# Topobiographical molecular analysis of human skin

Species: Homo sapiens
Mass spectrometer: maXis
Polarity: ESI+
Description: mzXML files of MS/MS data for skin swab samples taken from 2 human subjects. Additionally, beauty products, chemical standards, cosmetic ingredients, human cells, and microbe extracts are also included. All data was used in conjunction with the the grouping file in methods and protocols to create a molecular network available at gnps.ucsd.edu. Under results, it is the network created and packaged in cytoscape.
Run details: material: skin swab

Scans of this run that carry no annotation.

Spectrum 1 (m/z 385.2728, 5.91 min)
picco 105.034: 83; picco 105.071: 66; picco 109.101: 73; picco 115.085: 83; picco 129.052: 83; picco 130.054: 63; picco 130.090: 99; picco 133.085: 83; picco 137.131: 66; picco 138.088: 632; picco 139.079: 66; picco 146.078: 76; picco 147.074: 106; picco 163.080: 73; picco 189.181: 63; picco 196.094: 999; picco 196.185: 63; picco 197.098: 73; picco 210.122: 66; picco 234.166: 69; picco 241.163: 76; picco 255.259: 53; picco 265.149: 83; picco 267.183: 73; picco 294.165: 76; picco 310.074: 63; picco 326.179: 66; picco 331.218: 79; picco 340.047: 76; picco 343.236: 73; picco 350.337: 66; picco 366.295: 63; picco 367.775: 66; picco 369.279: 76; picco 383.253: 76; picco 383.362: 69

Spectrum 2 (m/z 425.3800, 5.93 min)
picco 99.055: 42; picco 113.980: 42; picco 127.074: 42; picco 160.131: 93; picco 183.108: 42; picco 195.109: 49; picco 217.078: 44; picco 263.236: 47; picco 272.116: 40; picco 322.308: 999; picco 323.313: 155; picco 355.221: 42; picco 425.378: 148

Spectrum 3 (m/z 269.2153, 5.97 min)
picco 91.053: 54; picco 107.085: 200; picco 109.102: 67; picco 111.045: 49; picco 113.098: 73; picco 115.055: 73; picco 121.064: 47; picco 121.101: 290; picco 123.118: 222; picco 133.099: 105; picco 135.117: 306; picco 136.121: 75; picco 137.095: 78; picco 137.132: 161; picco 138.100: 49; picco 139.076: 69; picco 140.116: 50; picco 149.132: 92; picco 151.112: 63; picco 151.150: 69; picco 153.130: 95; picco 161.136: 75; picco 169.091: 56; picco 176.172: 47; picco 177.166: 49; picco 189.159: 49; picco 205.194: 999; picco 206.196: 93; picco 215.180: 194; picco 223.202: 47; picco 225.220: 62; picco 226.224: 65; picco 229.218: 90; picco 233.189: 219; picco 267.156: 73; picco 269.214: 73

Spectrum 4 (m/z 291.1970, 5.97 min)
picco 99.054: 60; picco 148.120: 58; picco 179.110: 69; picco 179.183: 60; picco 197.189: 41; picco 202.107: 55; picco 233.087: 60; picco 235.204: 52; picco 237.218: 71; picco 239.175: 60; picco 241.129: 74; picco 263.220: 69; picco 273.223: 55; picco 289.179: 44; picco 291.193: 999

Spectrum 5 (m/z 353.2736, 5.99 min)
picco 105.071: 163; picco 107.084: 114; picco 109.101: 117; picco 121.103: 114; picco 127.112: 168; picco 133.101: 174; picco 135.078: 126; picco 135.117: 160; picco 137.098: 203; picco 139.113: 123; picco 142.938: 160; picco 147.116: 160; picco 149.097: 203; picco 149.129: 120; picco 151.112: 128; picco 159.115: 223; picco 163.077: 120; picco 171.118: 128; picco 181.156: 114; picco 183.137: 163; picco 189.158: 177; picco 199.103: 117; picco 219.210: 308; picco 243.209: 291; picco 253.214: 177; picco 261.221: 999; picco 262.223: 214; picco 299.126: 185; picco 299.160: 154; picco 310.310: 214; picco 313.184: 322; picco 331.194: 382; picco 331.304: 140; picco 343.177: 146; picco 351.212: 225; picco 353.272: 205

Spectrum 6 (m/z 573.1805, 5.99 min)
picco 105.073: 16; picco 107.082: 16; picco 109.102: 16; picco 131.051: 23; picco 133.110: 21; picco 149.024: 23; picco 149.059: 16; picco 150.059: 16; picco 164.150: 17; picco 193.081: 18; picco 195.142: 17; picco 207.130: 16; picco 210.168: 19; picco 223.124: 16; picco 228.132: 20; picco 239.129: 17; picco 255.142: 18; picco 307.217: 17; picco 311.198: 22; picco 331.178: 19; picco 337.091: 17; picco 343.109: 27; picco 349.251: 19; picco 358.113: 18; picco 384.239: 20; picco 385.144: 16; picco 425.268: 16; picco 452.238: 16; picco 459.284: 18; picco 478.262: 18; picco 491.293: 24; picco 520.323: 21; picco 552.417: 20; picco 553.328: 16; picco 567.433: 18; picco 573.173: 999

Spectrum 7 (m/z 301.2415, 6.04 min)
picco 91.056: 54; picco 93.072: 62; picco 95.086: 113; picco 97.065: 159; picco 105.033: 54; picco 107.085: 116; picco 109.101: 248; picco 113.098: 100; picco 115.076: 70; picco 121.101: 350; picco 122.107: 197; picco 127.111: 86; picco 135.037: 57; picco 135.083: 54; picco 135.117: 431; picco 136.118: 70; picco 139.114: 83; picco 149.132: 199; picco 151.148: 57; picco 154.135: 65; picco 171.134: 54; picco 177.093: 189; picco 191.180: 999; picco 192.181: 240; picco 193.192: 54; picco 209.191: 961; picco 210.193: 205; picco 211.196: 75; picco 227.198: 92; picco 228.208: 73; picco 229.212: 59; picco 258.277: 62; picco 265.218: 57; picco 283.228: 447; picco 284.229: 73; picco 301.242: 86

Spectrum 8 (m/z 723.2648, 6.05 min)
picco 365.132: 53; picco 366.138: 52; picco 381.109: 999; picco 382.110: 251; picco 383.110: 89; picco 418.189: 41; picco 427.108: 104

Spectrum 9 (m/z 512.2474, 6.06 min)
picco 97.105: 49; picco 105.034: 262; picco 119.086: 70; picco 125.096: 48; picco 163.074: 125; picco 179.005: 67; picco 249.100: 49; picco 258.111: 55; picco 316.690: 42; picco 362.128: 999; picco 363.133: 120; picco 364.116: 113; picco 365.127: 44; picco 381.101: 111; picco 382.102: 41; picco 399.112: 189; picco 399.179: 41; picco 439.145: 55; picco 503.140: 130; picco 504.136: 83; picco 509.338: 49

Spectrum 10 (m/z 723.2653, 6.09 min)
picco 365.138: 55; picco 381.110: 999; picco 382.112: 283; picco 383.109: 148; picco 721.463: 43

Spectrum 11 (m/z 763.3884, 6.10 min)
picco 365.136: 195; picco 421.233: 999; picco 422.235: 282

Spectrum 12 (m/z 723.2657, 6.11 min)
picco 105.034: 69; picco 197.007: 53; picco 285.077: 50; picco 365.149: 56; picco 381.112: 999; picco 382.114: 243; picco 383.107: 137

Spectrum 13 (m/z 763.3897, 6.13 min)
picco 97.099: 58; picco 111.085: 64; picco 145.099: 53; picco 146.983: 127; picco 152.058: 50; picco 167.101: 50; picco 187.108: 50; picco 195.034: 53; picco 209.135: 56; picco 232.098: 64; picco 247.205: 50; picco 250.156: 53; picco 251.138: 50; picco 273.147: 72; picco 321.149: 77; picco 332.210: 56; picco 337.102: 53; picco 365.131: 273; picco 365.196: 50; picco 369.027: 64; picco 377.206: 50; picco 381.097: 50; picco 381.225: 53; picco 381.703: 64; picco 419.180: 74; picco 419.243: 58; picco 421.230: 999; picco 422.233: 257; picco 423.248: 58; picco 424.228: 50; picco 435.232: 53; picco 437.088: 64; picco 447.041: 74; picco 462.225: 69; picco 536.275: 53; picco 713.484: 69

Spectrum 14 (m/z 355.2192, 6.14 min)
picco 107.070: 999; picco 113.135: 74; picco 126.108: 71; picco 127.114: 77; picco 128.069: 81; picco 131.092: 67; picco 169.199: 64; picco 175.142: 64; picco 178.170: 71; picco 187.027: 262; picco 192.014: 64; picco 197.102: 71; picco 198.022: 81; picco 214.028: 67; picco 239.163: 74; picco 254.246: 165; picco 255.252: 138; picco 257.185: 67; picco 267.265: 67; picco 269.039: 77; picco 275.258: 118; picco 283.161: 67; picco 289.201: 61; picco 294.913: 64; picco 295.225: 61; picco 296.235: 81; picco 299.268: 77; picco 311.186: 47; picco 327.306: 57; picco 328.181: 61; picco 328.305: 64; picco 336.214: 57; picco 337.179: 64; picco 353.215: 74; picco 355.221: 61

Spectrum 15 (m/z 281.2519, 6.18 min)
picco 97.998: 247; picco 107.084: 314; picco 109.101: 505; picco 111.087: 359; picco 111.112: 258; picco 114.965: 247; picco 119.088: 247; picco 121.100: 281; picco 125.134: 292; picco 133.104: 270; picco 135.114: 415; picco 137.132: 427; picco 141.082: 359; picco 147.117: 876; picco 149.096: 449; picco 149.132: 471; picco 151.146: 415; picco 153.092: 292; picco 153.129: 326; picco 161.133: 415; picco 165.128: 449; picco 175.147: 999; picco 181.122: 438; picco 181.163: 348; picco 190.168: 270; picco 199.159: 292; picco 217.189: 258; picco 218.951: 292; picco 219.213: 640; picco 220.217: 449; picco 222.234: 258; picco 237.221: 281; picco 238.225: 460; picco 245.227: 775; picco 261.223: 303; picco 263.237: 505

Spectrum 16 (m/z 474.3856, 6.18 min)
picco 105.032: 74; picco 105.069: 90; picco 121.101: 101; picco 122.092: 74; picco 123.083: 113; picco 125.009: 86; picco 168.025: 74; picco 196.138: 74; picco 204.148: 74; picco 216.110: 78; picco 227.201: 94; picco 235.137: 82; picco 236.149: 281; picco 238.162: 78; picco 241.160: 82; picco 243.163: 98; picco 248.207: 78; picco 249.188: 74; picco 257.141: 74; picco 261.176: 86; picco 277.141: 78; picco 293.225: 78; picco 327.178: 101; picco 331.725: 94; picco 346.212: 82; picco 359.239: 94; picco 385.152: 78; picco 393.166: 117; picco 407.172: 82; picco 411.171: 121; picco 419.330: 113; picco 429.185: 105; picco 456.353: 117; picco 471.308: 86; picco 472.301: 129; picco 474.379: 999

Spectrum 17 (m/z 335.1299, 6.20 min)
picco 127.005: 39; picco 150.063: 33; picco 177.084: 43; picco 214.092: 49; picco 273.189: 39; picco 279.062: 41; picco 287.203: 41; picco 293.212: 33; picco 295.168: 140; picco 296.170: 76; picco 313.173: 62; picco 317.207: 39; picco 332.336: 43; picco 333.142: 47; picco 333.323: 35; picco 335.126: 999

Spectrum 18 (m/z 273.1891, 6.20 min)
picco 95.084: 39; picco 103.053: 34; picco 105.072: 41; picco 107.084: 37; picco 111.083: 37; picco 111.118: 39; picco 115.055: 42; picco 123.116: 39; picco 130.075: 42; picco 135.116: 42; picco 142.076: 63; picco 151.112: 47; picco 155.087: 76; picco 156.096: 41; picco 157.061: 34; picco 157.098: 59; picco 161.128: 35; picco 165.066: 35; picco 169.100: 46; picco 182.113: 41; picco 197.134: 328; picco 207.211: 69; picco 210.098: 35; picco 211.113: 35; picco 212.156: 42; picco 213.171: 47; picco 217.196: 71; picco 223.133: 39; picco 225.126: 130; picco 232.226: 34; picco 235.211: 37; picco 244.270: 41; picco 255.173: 341; picco 256.179: 86; picco 271.091: 34; picco 273.185: 999

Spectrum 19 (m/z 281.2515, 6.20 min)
picco 93.071: 428; picco 97.097: 365; picco 109.101: 650; picco 113.061: 333; picco 119.082: 317; picco 120.093: 317; picco 121.100: 745; picco 123.079: 396; picco 125.095: 365; picco 135.115: 491; picco 137.026: 317; picco 139.145: 317; picco 143.119: 380; picco 147.114: 380; picco 149.024: 999; picco 149.130: 698; picco 151.145: 365; picco 161.131: 333; picco 162.141: 380; picco 163.150: 365; picco 167.114: 349; picco 178.162: 333; picco 179.068: 365; picco 179.139: 666; picco 189.166: 571; picco 198.114: 349; picco 203.179: 539; picco 219.208: 856; picco 221.189: 476; picco 222.231: 365; picco 238.119: 476; picco 245.230: 824; picco 263.232: 428; picco 264.240: 587; picco 265.179: 365; picco 279.097: 333

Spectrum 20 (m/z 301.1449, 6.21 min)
picco 111.116: 76; picco 123.115: 80; picco 125.132: 84; picco 149.140: 80; picco 153.166: 73; picco 154.024: 73; picco 157.116: 76; picco 165.128: 76; picco 169.052: 69; picco 178.096: 84; picco 179.180: 69; picco 183.137: 76; picco 185.166: 76; picco 185.927: 69; picco 189.126: 84; picco 190.158: 69; picco 197.133: 73; picco 209.195: 80; picco 217.049: 73; picco 218.193: 69; picco 245.075: 142; picco 246.080: 145; picco 257.141: 69; picco 258.146: 80; picco 265.117: 76; picco 275.154: 62; picco 283.154: 73; picco 285.249: 54; picco 298.059: 84; picco 299.191: 76; picco 301.142: 999

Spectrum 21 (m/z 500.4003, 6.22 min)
picco 135.120: 45; picco 161.111: 45; picco 162.108: 45; picco 164.148: 47; picco 175.000: 47; picco 177.166: 49; picco 185.126: 43; picco 189.165: 45; picco 221.083: 54; picco 227.128: 43; picco 236.151: 368; picco 237.153: 81; picco 246.135: 43; picco 247.237: 49; picco 255.177: 47; picco 256.115: 52; picco 265.105: 43; picco 277.214: 45; picco 280.151: 43; picco 293.202: 45; picco 293.797: 43; picco 298.240: 49; picco 299.185: 61; picco 311.216: 47; picco 312.283: 43; picco 339.167: 47; picco 343.248: 45; picco 345.191: 43; picco 365.145: 47; picco 366.149: 49; picco 467.360: 92; picco 482.381: 139; picco 483.334: 47; picco 488.196: 45; picco 497.409: 70; picco 500.394: 999

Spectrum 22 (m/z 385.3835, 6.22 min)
picco 130.050: 62; picco 147.075: 46; picco 324.326: 999; picco 325.329: 178; picco 385.379: 759

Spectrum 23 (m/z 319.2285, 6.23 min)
picco 111.047: 119; picco 115.070: 124; picco 123.116: 108; picco 136.111: 130; picco 147.117: 119; picco 150.099: 108; picco 151.062: 130; picco 155.106: 119; picco 163.151: 119; picco 191.015: 108; picco 221.160: 108; picco 236.135: 108; picco 238.137: 108; picco 239.128: 211; picco 245.078: 135; picco 245.221: 157; picco 251.223: 151; picco 254.084: 113; picco 257.143: 297; picco 259.098: 113; picco 263.236: 119; picco 264.227: 113; picco 275.152: 124; picco 276.155: 146; picco 279.047: 200; picco 281.193: 124; picco 285.239: 130; picco 286.156: 119; picco 287.149: 119; picco 293.161: 184; picco 297.198: 108; picco 302.147: 124; picco 303.235: 135; picco 304.224: 119; picco 314.131: 108; picco 317.208: 999

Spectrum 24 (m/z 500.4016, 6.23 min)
picco 96.055: 77; picco 106.072: 93; picco 107.082: 81; picco 141.115: 81; picco 143.080: 81; picco 144.102: 77; picco 145.062: 85; picco 145.099: 89; picco 149.131: 77; picco 177.049: 77; picco 189.074: 85; picco 191.147: 105; picco 232.141: 93; picco 236.148: 457; picco 245.143: 93; picco 257.105: 97; picco 275.154: 143; picco 287.160: 81; picco 299.193: 97; picco 313.176: 93; picco 326.948: 93; picco 366.187: 85; picco 386.331: 93; picco 390.229: 85; picco 429.358: 81; picco 438.277: 81; picco 439.306: 97; picco 453.762: 93; picco 457.320: 85; picco 458.309: 97; picco 479.293: 170; picco 479.358: 89; picco 482.380: 116; picco 497.314: 124; picco 497.354: 85; picco 500.395: 999

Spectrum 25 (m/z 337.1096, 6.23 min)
picco 91.054: 60; picco 95.089: 66; picco 119.082: 54; picco 138.981: 54; picco 139.108: 57; picco 142.940: 49; picco 146.987: 54; picco 149.017: 57; picco 166.988: 83; picco 182.133: 63; picco 200.010: 54; picco 201.057: 63; picco 221.116: 89; picco 239.234: 57; picco 242.084: 57; picco 247.168: 69; picco 257.106: 40; picco 257.147: 60; picco 275.113: 54; picco 275.146: 89; picco 280.154: 54; picco 291.130: 123; picco 293.122: 100; picco 295.162: 46; picco 303.228: 40; picco 309.135: 52; picco 314.139: 155; picco 315.137: 54; picco 315.966: 54; picco 316.137: 106; picco 316.183: 60; picco 334.151: 54; picco 335.126: 183; picco 335.190: 57; picco 335.247: 52; picco 337.106: 999

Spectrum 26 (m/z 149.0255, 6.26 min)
picco 105.034: 35; picco 109.101: 25; picco 121.029: 100; picco 122.032: 49; picco 130.002: 25; picco 149.024: 999

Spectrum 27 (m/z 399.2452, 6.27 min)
picco 113.131: 58; picco 125.096: 61; picco 127.147: 58; picco 132.068: 55; picco 133.086: 389; picco 134.087: 72; picco 151.097: 760; picco 152.097: 147; picco 169.198: 194; picco 183.100: 55; picco 197.113: 53; picco 213.051: 58; picco 213.228: 50; picco 253.107: 64; picco 257.252: 58; picco 275.263: 55; picco 296.306: 47; picco 319.283: 999; picco 319.341: 53; picco 320.286: 344; picco 336.999: 58; picco 351.223: 55; picco 355.199: 53; picco 372.706: 58; picco 397.257: 47

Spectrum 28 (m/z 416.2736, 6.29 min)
picco 133.086: 78; picco 151.096: 266; picco 152.098: 72; picco 282.231: 45; picco 319.286: 999; picco 320.284: 190; picco 321.288: 46

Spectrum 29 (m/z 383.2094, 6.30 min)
picco 97.967: 58; picco 105.069: 74; picco 125.094: 61; picco 131.088: 49; picco 135.085: 61; picco 156.096: 58; picco 159.118: 67; picco 177.118: 67; picco 199.007: 67; picco 301.249: 64; picco 306.158: 58; picco 313.264: 61; picco 319.197: 67; picco 324.325: 999; picco 325.331: 101; picco 329.249: 58; picco 331.232: 64; picco 364.323: 92; picco 365.194: 70; picco 365.266: 43; picco 368.381: 61; picco 375.251: 67; picco 380.321: 89

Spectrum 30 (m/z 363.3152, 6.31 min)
picco 105.032: 946; picco 106.038: 526; picco 126.018: 500; picco 133.086: 789; picco 145.104: 552; picco 149.021: 500; picco 155.071: 605; picco 163.075: 368; picco 164.086: 552; picco 177.111: 421; picco 195.121: 999; picco 205.190: 500; picco 207.175: 526; picco 235.151: 657; picco 239.246: 526; picco 257.249: 631; picco 305.202: 500; picco 318.132: 526; picco 319.229: 500; picco 329.249: 500; picco 331.261: 368; picco 341.196: 710; picco 343.303: 500; picco 361.244: 946; picco 363.312: 342
